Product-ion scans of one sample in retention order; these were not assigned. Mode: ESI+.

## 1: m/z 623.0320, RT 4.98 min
Product m/z	Relative intensity
269.9238	5
289.9312	9
290.9149	5
291.9258	5
329.9488	5
331.9444	15
333.9419	5
351.9510	10
353.9459	5
373.9565	5
393.9636	26
395.9603	5
413.9706	15
415.9661	15
455.9827	20
457.9783	6
475.9894	24
477.9857	38
540.0040	97
541.0075	10
558.0150	31
623.0323	100

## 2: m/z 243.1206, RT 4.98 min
Product m/z	Relative intensity
98.0315	9
98.9466	100
102.9398	11
116.9589	31
120.0535	25
130.9771	5
134.9700	15
153.0452	8
154.0520	11
172.0903	9

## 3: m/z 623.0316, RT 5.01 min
Product m/z	Relative intensity
287.9361	4
289.9315	9
290.9159	6
291.9254	4
329.9476	4
331.9443	13
351.9521	10
353.9468	4
393.9630	26
395.9593	5
413.9706	16
415.9662	12
455.9830	19
457.9781	7
475.9894	24
477.9849	37
540.0038	100
541.0043	10
558.0154	32
623.0314	91

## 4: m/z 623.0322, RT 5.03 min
Product m/z	Relative intensity
269.9226	6
289.9298	8
290.9156	5
311.9358	5
329.9481	5
331.9431	14
333.9394	5
351.9516	9
353.9468	5
373.9564	6
393.9633	24
395.9607	5
413.9703	18
415.9665	14
455.9837	20
457.9778	7
475.9883	25
477.9849	39
540.0045	100
541.0046	10
558.0151	35
623.0317	96

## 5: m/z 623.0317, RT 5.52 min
Product m/z	Relative intensity
269.9240	6
287.9350	6
289.9314	9
290.9159	5
291.9269	5
329.9482	5
331.9444	15
351.9503	12
353.9468	6
373.9562	5
393.9637	27
395.9590	5
413.9711	17
415.9647	13
455.9839	22
457.9796	6
475.9890	25
477.9853	39
540.0036	100
541.0065	10
558.0156	31
623.0323	87

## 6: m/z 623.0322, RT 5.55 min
Product m/z	Relative intensity
125.9662	5
269.9233	6
287.9360	6
289.9306	8
290.9158	6
291.9256	6
331.9445	15
333.9399	5
351.9504	10
353.9481	5
373.9570	5
393.9643	24
413.9717	16
415.9656	16
455.9827	23
457.9778	8
475.9892	27
477.9857	39
540.0041	100
541.0063	10
558.0150	32
623.0318	89

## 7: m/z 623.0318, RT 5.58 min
Product m/z	Relative intensity
125.9658	4
269.9237	5
287.9353	5
289.9318	8
290.9154	5
291.9275	6
331.9430	14
351.9505	11
353.9461	5
373.9543	5
393.9634	22
395.9573	5
413.9705	16
415.9670	14
455.9830	22
457.9777	6
475.9890	26
477.9846	40
540.0036	100
541.0067	10
558.0144	32
623.0314	98

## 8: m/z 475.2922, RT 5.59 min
Product m/z	Relative intensity
251.0329	94
252.0362	16
307.0977	100
308.1008	20
363.1634	68
364.1691	10
419.2273	6
473.3383	9

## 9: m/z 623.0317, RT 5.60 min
Product m/z	Relative intensity
125.9652	6
269.9238	5
287.9340	5
289.9332	10
290.9140	6
291.9272	6
329.9480	5
331.9438	16
333.9385	6
351.9521	10
353.9450	5
393.9640	28
413.9701	18
415.9670	14
455.9836	20
457.9778	7
475.9894	25
477.9849	39
540.0040	100
541.0067	10
558.0135	33
623.0319	100

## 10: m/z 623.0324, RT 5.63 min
Product m/z	Relative intensity
269.9231	6
287.9352	5
289.9309	8
290.9174	5
329.9482	4
331.9431	12
333.9414	5
351.9508	9
353.9456	6
373.9564	5
393.9636	26
395.9604	5
413.9698	14
415.9679	14
455.9834	22
457.9781	7
475.9896	22
477.9854	36
540.0040	100
541.0076	10
558.0131	32
623.0317	96

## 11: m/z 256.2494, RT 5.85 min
Product m/z	Relative intensity
88.0446	10
102.0626	17
116.0804	8
125.0743	4
256.2487	100

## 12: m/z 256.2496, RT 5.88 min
Product m/z	Relative intensity
88.0450	17
97.0704	4
102.0635	11
116.0798	4
130.0951	4
256.2492	100

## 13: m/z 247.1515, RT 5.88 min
Product m/z	Relative intensity
103.0247	5
107.0310	6
120.0532	24
124.0608	100
148.0642	23
154.0533	12
165.0949	9

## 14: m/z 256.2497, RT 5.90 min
Product m/z	Relative intensity
74.0274	5
88.0460	17
93.0381	4
98.9461	4
102.0635	27
116.0807	6
256.2485	100

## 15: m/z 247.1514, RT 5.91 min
Product m/z	Relative intensity
103.0268	5
107.0330	8
120.0527	16
124.0609	100
148.0625	23
154.0506	16
165.0908	11

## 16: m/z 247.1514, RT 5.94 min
Product m/z	Relative intensity
107.0324	6
120.0528	11
124.0610	100
148.0627	22
154.0533	5
165.0917	7

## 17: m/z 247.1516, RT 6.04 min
Product m/z	Relative intensity
70.0349	5
98.0312	6
107.0331	7
120.0544	19
124.0615	100
125.0663	10
148.0648	29
149.0661	8
154.0510	8
165.0930	9

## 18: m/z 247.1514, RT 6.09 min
Product m/z	Relative intensity
83.0286	6
98.0307	5
107.0310	17
120.0541	9
121.0599	4
124.0614	100
125.0642	12
148.0648	22
149.0624	6
165.0909	8

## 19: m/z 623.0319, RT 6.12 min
Product m/z	Relative intensity
125.9664	4
287.9358	4
289.9312	8
290.9155	6
291.9248	5
329.9491	5
331.9431	12
351.9508	8
352.9342	4
373.9549	5
393.9637	21
395.9589	5
413.9686	16
415.9666	13
455.9827	21
457.9791	7
475.9890	23
477.9839	36
540.0040	100
541.0062	10
558.0140	28
623.0313	84

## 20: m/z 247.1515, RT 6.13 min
Product m/z	Relative intensity
107.0312	9
120.0545	10
124.0613	100
125.0639	6
148.0632	24
149.0609	5
154.0511	5
165.0912	6

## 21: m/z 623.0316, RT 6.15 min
Product m/z	Relative intensity
269.9246	6
274.9183	5
287.9344	5
289.9310	8
290.9167	7
329.9471	5
331.9453	13
333.9400	5
351.9512	9
373.9576	5
393.9634	24
413.9698	17
415.9669	13
455.9813	19
457.9806	6
475.9884	21
477.9854	41
478.9828	5
540.0036	100
541.0035	8
558.0146	32
623.0317	80

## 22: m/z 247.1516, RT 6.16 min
Product m/z	Relative intensity
107.0322	10
120.0547	7
124.0616	100
148.0634	16
154.0513	5
165.0912	7

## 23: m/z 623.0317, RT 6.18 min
Product m/z	Relative intensity
287.9368	4
289.9316	8
290.9147	4
309.9394	4
329.9480	4
331.9432	18
351.9503	11
353.9476	4
391.9659	4
393.9638	23
395.9599	4
413.9705	16
415.9661	13
455.9818	19
457.9779	6
475.9901	23
477.9849	31
478.9844	5
540.0038	100
541.0059	10
558.0145	28
623.0314	77

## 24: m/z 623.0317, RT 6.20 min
Product m/z	Relative intensity
125.9657	6
269.9225	6
287.9355	6
289.9315	8
290.9137	5
291.9282	5
331.9439	15
333.9396	5
351.9514	11
353.9449	5
393.9637	23
413.9713	16
415.9646	14
455.9820	19
457.9800	8
475.9899	24
477.9846	40
478.9869	6
540.0037	100
541.0073	11
558.0157	34
623.0328	90

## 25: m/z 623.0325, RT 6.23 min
Product m/z	Relative intensity
269.9228	7
287.9362	6
289.9314	10
290.9148	6
291.9282	6
309.9395	5
329.9476	6
331.9440	15
351.9526	11
373.9571	6
393.9636	26
395.9597	6
413.9719	16
415.9644	14
455.9838	21
457.9756	7
475.9897	23
477.9854	39
540.0034	100
541.0088	12
558.0154	37
623.0316	96

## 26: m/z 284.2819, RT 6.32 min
Product m/z	Relative intensity
88.0445	7
102.0616	11
107.0569	3
109.0751	4
114.0635	4
116.0803	4
130.1005	6
135.0900	5
284.2824	100

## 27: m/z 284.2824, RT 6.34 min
Product m/z	Relative intensity
69.0371	5
83.0555	7
88.0458	8
93.0411	5
95.0555	5
102.0626	18
111.0521	4
121.0760	4
149.1104	4
284.2827	100

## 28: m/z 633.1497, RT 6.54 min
Product m/z	Relative intensity
123.0170	4
209.9262	5
214.9501	14
266.8772	6
299.0480	5
631.5018	5
633.1478	100

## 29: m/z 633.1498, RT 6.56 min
Product m/z	Relative intensity
184.8694	3
188.9466	3
191.0090	3
214.9514	5
223.0509	3
225.0275	4
301.0458	2
355.0585	2
357.0625	3
631.4843	3
633.1505	100

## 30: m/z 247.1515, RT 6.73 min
Product m/z	Relative intensity
83.0294	7
107.0330	11
124.0610	100
125.0629	7
148.0622	18
165.0920	6

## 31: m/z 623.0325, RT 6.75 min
Product m/z	Relative intensity
125.9668	5
269.9254	5
289.9310	9
290.9158	6
329.9480	4
331.9436	14
333.9419	5
351.9510	12
352.9366	4
353.9461	8
373.9560	5
393.9639	24
395.9572	7
413.9708	16
415.9663	10
455.9833	22
475.9887	21
477.9851	39
540.0032	100
541.0081	12
558.0140	36
623.0315	93

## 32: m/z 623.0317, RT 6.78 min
Product m/z	Relative intensity
287.9374	5
289.9322	8
290.9144	5
291.9271	4
309.9412	5
331.9423	14
351.9531	12
352.9437	5
353.9463	6
393.9642	25
395.9583	5
413.9704	14
415.9661	14
455.9832	20
457.9795	5
475.9899	21
477.9849	42
478.9800	5
540.0046	96
541.0098	8
558.0145	29
623.0325	100

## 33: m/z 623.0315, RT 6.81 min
Product m/z	Relative intensity
247.9220	5
269.9242	5
287.9343	4
289.9286	5
329.9462	4
331.9450	15
333.9374	5
351.9521	6
353.9483	4
393.9622	26
395.9603	4
413.9708	12
415.9651	16
455.9827	21
457.9769	4
475.9890	23
477.9837	42
540.0029	100
541.0082	10
558.0139	33
623.0325	91

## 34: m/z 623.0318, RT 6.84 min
Product m/z	Relative intensity
125.9658	4
269.9217	6
287.9365	4
289.9315	6
311.9348	4
329.9495	4
331.9427	15
351.9526	5
353.9457	4
393.9623	19
413.9727	13
415.9660	11
455.9808	16
457.9807	5
475.9890	16
477.9854	33
478.9811	5
540.0036	83
541.0050	7
558.0155	25
559.0170	4
623.0322	100

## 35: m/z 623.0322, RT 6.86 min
Product m/z	Relative intensity
125.9662	6
269.9249	6
289.9327	5
291.9263	5
311.9348	4
329.9471	4
331.9450	13
351.9519	8
373.9555	5
393.9644	21
395.9540	4
413.9705	15
415.9668	12
455.9824	17
457.9770	6
475.9902	23
477.9852	36
478.9850	6
540.0046	97
541.0048	13
558.0149	30
623.0320	100

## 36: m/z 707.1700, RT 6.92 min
Product m/z	Relative intensity
172.9584	2
184.8694	2
214.9579	3
228.9705	2
293.1572	2
355.0616	2
360.0202	2
495.2669	8
496.2609	2
551.3233	12
607.3876	9
608.3931	3
663.4457	4
664.4715	2
705.3746	2
707.1701	100

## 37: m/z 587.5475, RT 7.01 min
Product m/z	Relative intensity
172.9587	2
184.8694	8
186.9822	2
214.9472	2
226.8623	3
371.1544	2
519.2558	41
520.2620	22
585.2303	2
585.4584	2
587.5480	100

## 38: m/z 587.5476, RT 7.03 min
Product m/z	Relative intensity
104.9644	1
172.9583	2
184.8688	4
214.9502	1
226.9365	1
237.0916	2
252.8662	1
284.7954	1
346.7798	1
519.2581	28
520.2645	10
521.2689	2
585.3867	1
585.4409	2
585.5273	1
587.5493	100

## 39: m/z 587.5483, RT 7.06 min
Product m/z	Relative intensity
104.9648	2
172.9573	2
184.8715	1
346.7857	1
519.2582	30
520.2632	10
521.2690	2
558.0170	1
585.4355	2
587.5486	100

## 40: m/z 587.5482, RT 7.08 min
Product m/z	Relative intensity
132.9625	1
184.8700	2
519.2579	21
520.2610	7
521.2618	1
585.4333	1
587.5486	100

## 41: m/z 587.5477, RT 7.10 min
Product m/z	Relative intensity
104.9646	1
172.9596	1
184.8698	3
519.2575	18
520.2604	6
521.2671	1
585.4414	2
587.5469	100

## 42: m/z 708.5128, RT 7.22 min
Product m/z	Relative intensity
90.9478	9
104.9634	13
123.0182	6
176.9896	7
184.8661	12
200.9321	7
214.9523	9
284.8005	7
383.1360	6
439.2026	16
440.1991	6
495.2616	70
496.2643	29
551.3269	100
552.3278	33
553.3333	8
607.3907	50
608.3950	32
663.4542	53
664.4617	23
705.3863	6
705.4813	7

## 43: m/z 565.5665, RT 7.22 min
Product m/z	Relative intensity
90.9457	6
158.9426	5
172.9599	10
184.8690	21
214.9499	4
281.2826	9
282.2650	100
283.2694	19
284.2855	6
285.7986	4
299.2940	22
309.3185	11
310.2997	95
311.3037	21
327.3258	14
328.3311	4
563.3705	6
565.5697	8

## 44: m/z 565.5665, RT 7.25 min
Product m/z	Relative intensity
104.9653	6
158.9406	5
172.9579	9
184.8686	11
200.9340	5
214.9522	5
281.2829	15
282.2661	99
283.2685	19
284.2797	5
284.8057	5
299.2961	14
309.3175	15
310.2998	100
311.3028	26
327.3275	18
328.3301	9
562.3671	5
563.3691	6

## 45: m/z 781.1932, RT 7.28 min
Product m/z	Relative intensity
64.9443	4
90.9463	6
116.1165	22
118.0957	6
124.0624	4
172.9586	3
184.8679	4
185.8688	3
186.9735	5
240.9495	7
331.1658	4
357.0571	4
781.1890	100

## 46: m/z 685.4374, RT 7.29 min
Product m/z	Relative intensity
685.4371	100

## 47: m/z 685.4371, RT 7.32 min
Product m/z	Relative intensity
685.4366	100

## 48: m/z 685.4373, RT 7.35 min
Product m/z	Relative intensity
240.9514	1
685.4374	100

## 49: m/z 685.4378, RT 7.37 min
Product m/z	Relative intensity
519.2566	1
685.4372	100

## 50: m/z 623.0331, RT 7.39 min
Product m/z	Relative intensity
104.9646	7
172.9592	9
184.8704	14
214.9495	9
269.9241	13
274.9227	7
289.9298	7
290.9164	8
291.9298	8
331.9434	15
333.9440	7
351.9532	15
393.9644	24
413.9701	15
415.9663	11
455.9834	11
475.9894	19
477.9835	41
540.0023	100
541.0031	10
558.0186	35
623.0316	98

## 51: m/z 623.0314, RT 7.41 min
Product m/z	Relative intensity
200.9348	7
289.9323	11
290.9156	9
313.1719	7
331.9429	22
351.9485	11
353.9474	9
373.9550	8
393.9639	29
395.9644	10
413.9751	12
415.9657	17
455.9846	29
457.9837	9
475.9915	21
477.9865	34
540.0037	92
541.0051	17
558.0117	35
620.4198	7
621.4128	8
623.0316	100

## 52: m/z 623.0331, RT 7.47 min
Product m/z	Relative intensity
172.9598	9
184.8688	10
200.9324	11
269.9214	8
287.9368	8
289.9353	7
331.9437	15
351.9520	7
353.9473	10
393.9641	23
413.9733	19
415.9727	13
455.9830	15
457.9756	10
475.9888	11
477.9875	40
540.0048	89
541.0086	14
554.4653	9
558.0143	25
621.4207	12
623.0331	100

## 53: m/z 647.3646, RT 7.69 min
Product m/z	Relative intensity
104.9647	5
172.9600	2
184.8689	4
193.0636	2
214.9506	4
240.9515	3
254.9718	2
645.3497	2
645.5488	2
647.3649	100

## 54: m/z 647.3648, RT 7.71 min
Product m/z	Relative intensity
104.9641	1
132.9628	1
158.9423	1
172.9585	2
177.0304	1
184.8675	1
186.9746	2
200.9338	2
226.9333	1
240.9500	2
252.8580	1
254.9720	1
323.1445	1
519.2693	1
645.5432	1
647.3648	100

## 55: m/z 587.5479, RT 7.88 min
Product m/z	Relative intensity
90.9487	3
172.9601	4
186.9777	4
519.2579	54
520.2613	19
521.2678	3
585.4540	4
587.5477	100

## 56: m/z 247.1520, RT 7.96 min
Product m/z	Relative intensity
107.0319	12
124.0613	100
148.0645	21
165.0923	10

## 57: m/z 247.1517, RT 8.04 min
Product m/z	Relative intensity
107.0324	11
124.0609	100
148.0632	30
165.0906	5

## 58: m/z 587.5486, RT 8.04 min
Product m/z	Relative intensity
104.9663	3
172.9567	3
186.9753	3
519.2579	60
520.2601	19
585.4494	8
587.5487	100

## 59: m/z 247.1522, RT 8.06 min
Product m/z	Relative intensity
107.0335	14
124.0608	100
125.0643	8
148.0646	27
149.0641	4
165.0927	14

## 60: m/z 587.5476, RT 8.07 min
Product m/z	Relative intensity
172.9587	4
519.2593	61
520.2629	22
585.4511	11
587.5483	100

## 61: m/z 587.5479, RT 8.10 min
Product m/z	Relative intensity
172.9582	5
519.2589	56
520.2649	23
585.4484	20
585.5327	3
587.5491	100

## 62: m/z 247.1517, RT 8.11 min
Product m/z	Relative intensity
107.0330	8
124.0614	100
148.0640	30
165.0932	11

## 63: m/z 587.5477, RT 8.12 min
Product m/z	Relative intensity
104.9632	6
158.9422	3
172.9566	3
519.2582	66
520.2618	25
521.2669	3
585.4459	18
587.5482	100

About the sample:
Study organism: Skin microbe isolates
MS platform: impact HD
Run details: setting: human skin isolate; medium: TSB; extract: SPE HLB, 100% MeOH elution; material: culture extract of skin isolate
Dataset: Human Skin Microbiome Isolates
Keywords: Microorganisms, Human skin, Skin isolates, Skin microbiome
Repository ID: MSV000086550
